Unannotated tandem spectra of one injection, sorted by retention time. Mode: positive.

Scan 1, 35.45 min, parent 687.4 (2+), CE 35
major, >25%: 1012.6 | minor, <25%: 234.3, 344.3, 347.2, 362.0, 506.9, 543.5, 560.5, 572.3, 587.0, 615.4, 628.9, 667.4, 668.7, 669.6, 671.6, 677.8, 678.7, 802.5, 814.5, 915.8, 1140.6

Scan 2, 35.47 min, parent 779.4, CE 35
major, >25%: 664.5, 666.3, 751.5, 760.5, 761.5, 762.5 | minor, <25%: 437.3, 480.3, 534.3, 551.3, 552.4, 609.2, 619.4, 646.4, 647.4, 648.4, 734.5, 742.5, 743.6, 744.5, 748.5, 757.3

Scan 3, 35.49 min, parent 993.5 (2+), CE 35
major, >25%: 879.6, 964.6, 974.7, 975.7, 1199.7 | minor, <25%: 741.4, 769.5, 787.6, 835.0, 843.7, 854.7, 863.5, 878.8, 880.6, 922.6, 947.8, 948.6, 957.5, 965.7, 976.8, 984.8, 1346.7

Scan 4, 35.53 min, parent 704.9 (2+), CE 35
major, >25%: 668.5, 687.2, 781.5, 944.6, 1045.7, 1158.8 | minor, <25%: 251.1, 404.3, 447.2, 465.3, 505.5, 570.9, 592.3, 610.3, 614.5, 628.3, 686.3, 696.0, 723.4, 741.6, 904.4, 1157.6

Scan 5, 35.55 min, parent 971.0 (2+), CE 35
major, >25%: 839.8, 848.5, 878.5, 896.3, 905.1, 950.5, 953.5, 991.6, 1063.6, 1120.6, 1548.9 | minor, <25%: 664.5, 689.4, 779.6, 821.5, 882.4, 891.1, 952.3, 954.2, 1046.6, 1291.8, 1420.8

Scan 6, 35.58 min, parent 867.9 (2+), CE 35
major, >25%: 377.3, 547.4, 660.5, 737.2, 1056.7, 1057.7, 1170.8, 1171.7, 1341.8, 1358.6 | minor, <25%: 262.2, 476.3, 645.4, 662.4, 679.4, 773.6, 850.5, 1188.6, 1259.6, 1342.8, 1359.8, 1473.2

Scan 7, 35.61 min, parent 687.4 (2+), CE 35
major, >25%: 1012.7 | minor, <25%: 234.2, 347.4, 362.1, 506.9, 560.4, 572.3, 587.0, 615.4, 649.6, 658.6, 667.5, 668.6, 669.4, 670.2, 671.5, 677.9, 802.1, 802.8, 915.8, 1013.8, 1140.7

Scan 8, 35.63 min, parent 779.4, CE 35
major, >25%: 551.3, 664.5, 666.4, 751.5, 760.8, 761.5, 762.5 | minor, <25%: 437.5, 480.3, 534.4, 646.4, 647.4, 648.5, 665.5, 692.6, 733.4, 734.4, 735.3, 743.4, 744.5, 766.9, 769.9

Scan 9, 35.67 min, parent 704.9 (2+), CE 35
major, >25%: 610.3, 668.4, 686.3, 687.2, 696.1, 781.6, 944.6, 1045.6, 1158.8 | minor, <25%: 404.3, 447.3, 465.4, 505.4, 571.0, 592.4, 614.4, 628.2, 695.1, 723.4, 741.4, 987.5, 1157.7

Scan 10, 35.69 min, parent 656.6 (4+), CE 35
major, >25%: 685.3, 780.4, 884.7, 1027.4 | minor, <25%: 241.2, 258.2, 286.1, 441.1, 554.4, 571.4, 638.1, 647.5, 679.5, 723.0, 742.1, 774.5, 779.7, 813.4, 885.3, 941.0, 941.8, 1026.7

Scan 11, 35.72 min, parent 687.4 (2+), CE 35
major, >25%: 1012.7 | minor, <25%: 344.1, 347.2, 362.1, 507.1, 554.4, 560.5, 572.4, 587.0, 615.3, 643.5, 657.2, 667.3, 668.7, 669.4, 670.1, 671.3, 678.3, 796.6, 802.6, 1122.7, 1140.7

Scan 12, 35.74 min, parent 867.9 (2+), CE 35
major, >25%: 377.2, 547.4, 660.5, 662.4, 737.0, 849.3, 1056.8, 1341.9, 1358.8 | minor, <25%: 262.2, 359.3, 476.3, 773.7, 850.4, 888.8, 1044.8, 1150.3, 1170.5, 1171.5, 1188.4, 1259.9, 1341.3

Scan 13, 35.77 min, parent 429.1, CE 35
major, >25%: 341.0 | minor, <25%: 319.0, 358.0, 358.7, 410.4, 411.3, 412.2

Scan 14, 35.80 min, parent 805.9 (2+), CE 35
major, >25%: 357.3, 447.2, 560.3, 599.9, 659.4, 787.7, 788.6, 1038.6, 1123.5, 1198.8, 1236.6, 1254.6 | minor, <25%: 367.1, 470.4, 532.4, 545.4, 561.4, 631.5, 953.3, 1024.5, 1141.6, 1198.1

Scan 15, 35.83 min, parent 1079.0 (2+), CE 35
major, >25%: 946.5, 964.6, 992.3, 1041.7, 1060.4, 1061.5, 1063.8, 1175.6, 1176.8, 1193.6, 1680.9 | minor, <25%: 988.9, 1030.2, 1046.5, 1047.4, 1055.4, 1057.3, 1058.4, 1165.7, 1225.8, 1261.0, 1261.7

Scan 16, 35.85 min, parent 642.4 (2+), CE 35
major, >25%: 288.3, 502.0, 502.6, 584.5, 601.4, 605.8, 620.7, 623.4, 624.3, 625.3, 626.8, 630.0, 633.1, 683.3, 700.6, 771.7, 782.4, 842.5, 955.7, 996.5 | minor, <25%: 615.5, 783.5

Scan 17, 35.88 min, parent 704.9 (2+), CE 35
major, >25%: 570.9, 610.3, 668.5, 686.4, 687.1, 696.0, 781.6, 944.7, 1045.6, 1158.7 | minor, <25%: 447.3, 505.5, 592.2, 614.8, 674.0, 678.4, 685.5, 688.1, 695.1, 723.4, 741.4, 1175.6

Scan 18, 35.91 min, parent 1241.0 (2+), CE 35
major, >25%: 1203.7, 1204.8, 1222.9, 1223.6 | minor, <25%: 479.5, 1160.8, 1174.3, 1176.7, 1181.5, 1187.8, 1200.2, 1201.2, 1209.4, 1214.2, 1220.3, 1316.3, 1362.2, 1404.6, 1419.0, 1445.7, 1584.3, 1630.0

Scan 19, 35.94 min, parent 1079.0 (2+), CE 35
major, >25%: 964.5, 1193.5 | minor, <25%: 893.6, 946.5, 947.5, 998.2, 1007.4, 1041.7, 1057.0, 1060.9, 1061.8, 1063.6, 1065.5, 1150.8, 1175.8, 1176.7, 1194.7, 1246.6, 1264.7, 1629.5, 1680.8, 1881.1

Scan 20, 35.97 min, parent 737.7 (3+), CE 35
major, >25%: 403.4, 560.8, 589.5, 663.5, 711.1, 726.4, 766.8, 775.0, 791.6, 840.3, 848.7, 878.5, 896.8, 905.1, 905.7, 962.3, 997.9, 1024.6, 1033.1, 1033.7, 1091.7, 1120.7

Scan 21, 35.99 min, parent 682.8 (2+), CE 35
major, >25%: 347.3, 468.1, 507.0, 556.0, 560.4, 568.0, 568.7, 634.1, 638.6, 652.5, 655.2, 658.6, 663.9, 664.5, 665.4, 672.8, 673.6, 802.7, 805.5, 935.7, 1012.7, 1131.6

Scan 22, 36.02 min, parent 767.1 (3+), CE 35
major, >25%: 977.4, 1068.0, 1068.8, 1077.4 | minor, <25%: 596.7, 605.6, 644.5, 652.8, 653.4, 662.2, 710.4, 711.2, 719.5, 748.5, 749.5, 750.2, 755.6, 846.7, 862.6, 1011.9, 1020.6, 1059.8

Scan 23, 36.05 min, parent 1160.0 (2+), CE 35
major, >25%: 1050.0, 1078.8, 1141.8, 1142.6, 1630.0 | minor, <25%: 849.9, 1033.1, 1045.6, 1096.8, 1110.8, 1114.6, 1116.0, 1123.7, 1132.8, 1135.5, 1138.6, 1146.6, 1208.8, 1254.7, 1471.6, 1629.4, 1791.9

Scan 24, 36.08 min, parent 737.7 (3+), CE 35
major, >25%: 403.3, 516.3, 561.0, 663.5, 702.4, 711.1, 726.5, 766.5, 791.4, 878.6, 896.7, 904.9, 905.7, 962.3, 989.1, 991.6, 998.3, 1025.0, 1033.1, 1033.7, 1091.7, 1120.7

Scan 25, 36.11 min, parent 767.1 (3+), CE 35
major, >25%: 755.3, 977.6, 1068.5, 1077.4 | minor, <25%: 596.4, 597.0, 605.5, 652.9, 653.5, 719.6, 744.6, 745.7, 746.7, 748.5, 749.4, 750.3, 756.0, 955.3, 1020.6, 1059.8, 1069.2, 1090.7

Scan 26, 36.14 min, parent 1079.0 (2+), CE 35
major, >25%: 964.5, 1193.5, 1629.9 | minor, <25%: 893.3, 946.5, 997.8, 1020.2, 1038.1, 1041.5, 1052.0, 1052.7, 1057.4, 1060.6, 1061.5, 1062.3, 1063.4, 1175.6, 1176.6, 1194.3, 1264.6, 1629.2, 1681.0

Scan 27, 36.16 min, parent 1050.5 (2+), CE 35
major, >25%: 995.9, 1027.6, 1029.3, 1031.5, 1032.3, 1033.1, 1033.9, 1035.0 | minor, <25%: 934.1, 972.6, 979.1, 980.9, 1001.3, 1003.9, 1005.9, 1006.7, 1018.0, 1021.7, 1022.6, 1026.7, 1086.9, 1176.7

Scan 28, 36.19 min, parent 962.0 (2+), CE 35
major, >25%: 840.0, 848.6, 878.5, 896.6, 905.3, 917.5, 930.8, 932.6, 939.6, 943.3, 943.9, 944.6, 991.7, 1045.8, 1120.7, 1144.8 | minor, <25%: 803.3, 922.7, 932.0, 940.9, 945.7, 952.4

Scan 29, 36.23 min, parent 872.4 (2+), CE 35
major, >25%: 687.3, 788.5, 988.6, 1039.5 | minor, <25%: 428.3, 575.4, 738.5, 756.4, 807.3, 825.3, 854.6, 855.3, 901.6, 938.6, 956.5, 970.8, 1021.5, 1057.6, 1101.7, 1264.8, 1298.7, 1597.8

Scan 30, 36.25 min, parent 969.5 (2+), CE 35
major, >25%: 1400.7, 1610.8, 1611.9 | minor, <25%: 328.2, 538.4, 777.4, 797.2, 806.0, 848.5, 902.0, 902.7, 911.3, 919.6, 937.4, 938.1, 1019.6, 1079.6, 1090.6, 1150.6, 1237.7, 1401.8, 1546.8

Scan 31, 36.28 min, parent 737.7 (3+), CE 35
major, >25%: 403.4, 560.8, 663.4, 702.4, 710.9, 719.5, 726.5, 766.4, 791.5, 878.6, 896.7, 905.0, 905.7, 962.3, 989.2, 991.7, 997.6, 1025.0, 1033.4, 1091.7, 1120.6 | minor, <25%: 775.0

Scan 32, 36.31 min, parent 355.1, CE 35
major, >25%: 267.1 | minor, <25%: 269.1, 284.9, 336.6, 337.2, 338.3, 339.2

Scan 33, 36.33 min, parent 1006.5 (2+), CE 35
major, >25%: 840.0, 849.1, 878.4, 879.6, 896.4, 905.3, 953.2, 954.1, 962.3, 988.0, 988.9, 989.7, 991.5, 1120.7, 1134.6, 1135.8, 1420.9, 1549.1 | minor, <25%: 664.5, 892.3, 975.4, 1291.9

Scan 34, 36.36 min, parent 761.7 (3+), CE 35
major, >25%: 750.3, 961.6, 1060.8, 1069.3 | minor, <25%: 596.4, 597.0, 605.5, 644.3, 653.2, 662.1, 741.5, 744.5, 846.6, 890.7, 947.5, 962.8, 994.8, 1003.9, 1012.8, 1052.0, 1060.1, 1074.7

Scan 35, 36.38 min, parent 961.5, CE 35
major, >25%: 458.2, 504.5, 554.4, 571.5, 572.3, 589.4, 617.6, 657.3, 667.5, 684.6, 685.4, 702.3, 798.4, 815.6, 846.6, 944.7 | minor, <25%: 343.2, 413.3, 526.3, 570.3, 797.6, 943.8

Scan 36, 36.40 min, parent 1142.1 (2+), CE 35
major, >25%: 846.5, 910.4, 969.9, 1003.8, 1029.4, 1125.0, 1437.9, 1666.9, 1819.0, 1820.1 | minor, <25%: 617.5, 825.7, 881.8, 890.9, 938.9, 947.5, 961.7, 978.8, 1346.9, 1438.9, 1460.9, 1802.0

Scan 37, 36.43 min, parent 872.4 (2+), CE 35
major, >25%: 687.6, 788.5, 854.7, 988.7, 1039.5, 1057.6 | minor, <25%: 428.4, 686.9, 738.5, 756.4, 807.3, 825.5, 843.3, 853.9, 901.6, 920.5, 938.7, 956.5, 1021.6, 1101.8, 1264.8, 1411.6

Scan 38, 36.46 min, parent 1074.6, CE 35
major, >25%: 617.7, 667.4, 684.5, 685.5, 702.3, 780.5, 797.6, 798.5, 815.6, 846.6, 911.6, 928.4, 1056.6, 1057.5 | minor, <25%: 504.4, 554.3, 587.3, 639.3, 770.1, 770.7, 814.9, 1055.5

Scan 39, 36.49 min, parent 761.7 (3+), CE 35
major, >25%: 749.8, 750.4, 961.6, 1012.8, 1060.5, 1069.3 | minor, <25%: 596.4, 605.4, 644.3, 652.9, 653.6, 661.9, 710.9, 719.6, 741.4, 744.6, 881.8, 962.7, 1003.9, 1051.9, 1061.2, 1074.7

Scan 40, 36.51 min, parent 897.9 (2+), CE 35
major, >25%: 690.5, 777.6, 880.3, 1000.4 | minor, <25%: 447.3, 633.4, 774.4, 869.4, 871.4, 872.7, 874.9, 879.6, 884.0, 982.6, 1003.7, 1018.5, 1069.5, 1087.5, 1105.6, 1144.6, 1330.6, 1348.6

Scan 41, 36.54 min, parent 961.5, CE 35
major, >25%: 504.5, 554.3, 572.3, 589.3, 617.5, 657.5, 667.2, 684.6, 685.3, 702.4, 798.4, 815.5, 846.6, 942.5, 943.6, 944.7 | minor, <25%: 458.3, 526.4, 571.3, 639.1, 770.5, 860.6

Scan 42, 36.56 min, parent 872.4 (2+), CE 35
major, >25%: 687.4, 788.5, 988.6, 1039.5 | minor, <25%: 428.2, 720.5, 738.4, 756.6, 787.8, 807.3, 849.5, 853.7, 854.5, 901.5, 920.4, 938.6, 956.4, 968.5, 1021.5, 1057.6, 1101.6, 1264.7

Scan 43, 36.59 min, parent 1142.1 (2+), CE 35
major, >25%: 846.5, 910.3, 995.4, 1029.4, 1124.5, 1125.4, 1437.7, 1439.0, 1667.0, 1819.1, 1820.1 | minor, <25%: 825.2, 881.5, 899.6, 938.7, 947.2, 1120.2, 1123.3, 1259.5, 1461.1, 1667.9, 1780.0

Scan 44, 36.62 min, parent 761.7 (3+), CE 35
major, >25%: 605.6, 750.2, 961.6, 1012.7, 1060.1, 1060.9, 1069.0, 1069.7 | minor, <25%: 596.6, 639.2, 652.9, 653.6, 662.0, 741.4, 744.4, 890.8, 947.3, 956.3, 962.8, 1004.3, 1051.9, 1074.7

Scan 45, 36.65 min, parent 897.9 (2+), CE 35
major, >25%: 690.5, 777.5, 880.3, 1000.5 | minor, <25%: 447.3, 633.5, 774.5, 869.4, 871.5, 872.6, 875.0, 879.5, 884.1, 887.5, 982.6, 1003.7, 1018.6, 1087.5, 1105.5, 1144.7, 1330.8, 1348.6

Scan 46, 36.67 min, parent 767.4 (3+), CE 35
major, >25%: 605.7, 653.3, 662.5, 755.5, 976.8, 977.6, 1068.9, 1069.8, 1077.3, 1077.9 | minor, <25%: 596.7, 654.1, 720.2, 746.5, 749.4, 750.3, 756.4, 975.5, 1020.9, 1060.3, 1061.3, 1068.2

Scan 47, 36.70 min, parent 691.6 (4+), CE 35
major, >25%: 663.4, 776.2, 813.7 | minor, <25%: 308.3, 439.3, 582.3, 639.5, 655.4, 658.9, 664.5, 668.3, 673.1, 673.9, 674.6, 679.0, 682.7, 683.3, 743.9, 770.3, 807.9, 814.4, 851.7

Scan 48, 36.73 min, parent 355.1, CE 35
major, >25%: 267.0 | minor, <25%: 269.0, 284.9, 336.4, 337.2, 339.1

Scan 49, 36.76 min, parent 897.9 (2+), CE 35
major, >25%: 690.6, 777.4, 880.3, 1000.6 | minor, <25%: 447.4, 633.5, 774.5, 778.5, 869.6, 871.0, 872.6, 875.3, 879.4, 887.4, 1003.7, 1018.6, 1069.4, 1087.7, 1105.6, 1144.6, 1330.6, 1348.6

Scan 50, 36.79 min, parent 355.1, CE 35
major, >25%: 267.1 | minor, <25%: 285.0, 336.4, 337.2, 339.2

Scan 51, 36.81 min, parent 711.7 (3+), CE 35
major, >25%: 473.3, 667.5, 673.7, 693.4, 694.3, 702.6, 916.7, 1009.7 | minor, <25%: 584.6, 597.2, 646.7, 675.0, 676.1, 688.4, 689.4, 692.3, 695.2, 697.7, 699.6, 774.3, 860.4, 1010.4

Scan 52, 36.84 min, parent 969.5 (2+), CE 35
major, >25%: 328.2, 911.3, 1400.6, 1610.8, 1611.9 | minor, <25%: 538.5, 777.4, 797.1, 805.9, 848.5, 902.1, 912.9, 919.6, 938.4, 947.6, 951.5, 952.2, 1079.6, 1150.7, 1216.6, 1237.7, 1401.6

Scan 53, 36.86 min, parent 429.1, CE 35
major, >25%: 341.1 | minor, <25%: 318.9, 357.4, 358.6, 410.2, 411.1

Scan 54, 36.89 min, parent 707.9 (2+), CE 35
major, >25%: 674.4, 699.0, 787.6 | minor, <25%: 300.2, 403.3, 497.4, 498.4, 516.4, 593.3, 610.5, 611.3, 617.4, 689.3, 690.0, 690.6, 723.5, 724.4, 741.6, 900.7, 1086.7, 1199.8, 1250.8

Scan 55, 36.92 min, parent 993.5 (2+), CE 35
major, >25%: 852.0, 887.6, 1059.7, 1130.7, 1364.9 | minor, <25%: 622.6, 720.4, 769.4, 833.6, 856.4, 909.6, 927.0, 927.8, 961.5, 962.4, 970.8, 974.4, 975.5, 976.3, 1199.8, 1277.8, 1477.9

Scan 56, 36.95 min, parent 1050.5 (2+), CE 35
major, >25%: 875.5, 893.5, 1032.6, 1033.4, 1189.6, 1207.6 | minor, <25%: 751.1, 802.5, 876.5, 907.6, 1006.8, 1008.0, 1019.2, 1172.0, 1190.6, 1193.7, 1204.7, 1208.8, 1272.1, 1333.2, 1695.0, 1695.9

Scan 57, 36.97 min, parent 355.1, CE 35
major, >25%: 267.0 | minor, <25%: 269.1, 285.0, 337.0, 339.0

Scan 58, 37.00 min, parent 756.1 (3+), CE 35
major, >25%: 596.8, 611.3, 630.8, 639.6, 644.6, 710.9, 737.4, 738.2, 741.2, 744.4, 846.5, 882.0, 892.4, 901.9, 961.6, 1004.0, 1051.9, 1060.4 | minor, <25%: 588.0, 738.8, 873.4, 1020.4

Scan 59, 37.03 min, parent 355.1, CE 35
major, >25%: 267.0 | minor, <25%: 285.0, 337.1, 339.2

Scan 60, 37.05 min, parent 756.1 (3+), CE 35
major, >25%: 587.5, 596.8, 630.7, 638.9, 639.7, 702.3, 710.8, 737.7, 738.6, 741.1, 744.4, 825.8, 846.6, 901.5, 961.5, 962.7, 994.9, 995.8, 1004.0, 1021.0, 1060.6 | minor, <25%: 611.8

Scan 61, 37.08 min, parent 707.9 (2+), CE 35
major, >25%: 674.5, 690.3, 699.2 | minor, <25%: 300.3, 403.2, 498.3, 593.4, 610.4, 611.3, 617.4, 675.6, 689.6, 691.0, 698.2, 723.7, 724.6, 741.4, 787.6, 788.6, 900.7, 901.8, 1086.7

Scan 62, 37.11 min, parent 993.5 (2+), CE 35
major, >25%: 852.0, 852.6, 887.5, 927.5, 976.5, 1059.7, 1060.8, 1130.7, 1199.7, 1364.9 | minor, <25%: 622.4, 720.3, 843.1, 856.6, 888.2, 928.7, 975.7, 977.5, 1131.7, 1277.8, 1365.9, 1477.9

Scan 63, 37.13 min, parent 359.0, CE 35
major, >25%: 341.1 | minor, <25%: 147.2, 175.2, 212.1, 225.1, 244.2, 245.0, 265.0, 268.0, 269.0, 270.0, 271.1, 288.1, 311.2, 312.7, 315.0, 323.2, 327.0, 339.4, 340.4, 342.1, 359.0

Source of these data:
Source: Homo sapiens
Mass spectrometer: Thermo LTQ XL
Material: sweat
Method: gel loaded with 2ug_Protein
Treatment: exercise on treadmill
Fraction: gel slice H
Sample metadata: chromatography: Reversed phase; Easy-Spray PepMap 50µm x 150µm, 100Å, 2µm
Study: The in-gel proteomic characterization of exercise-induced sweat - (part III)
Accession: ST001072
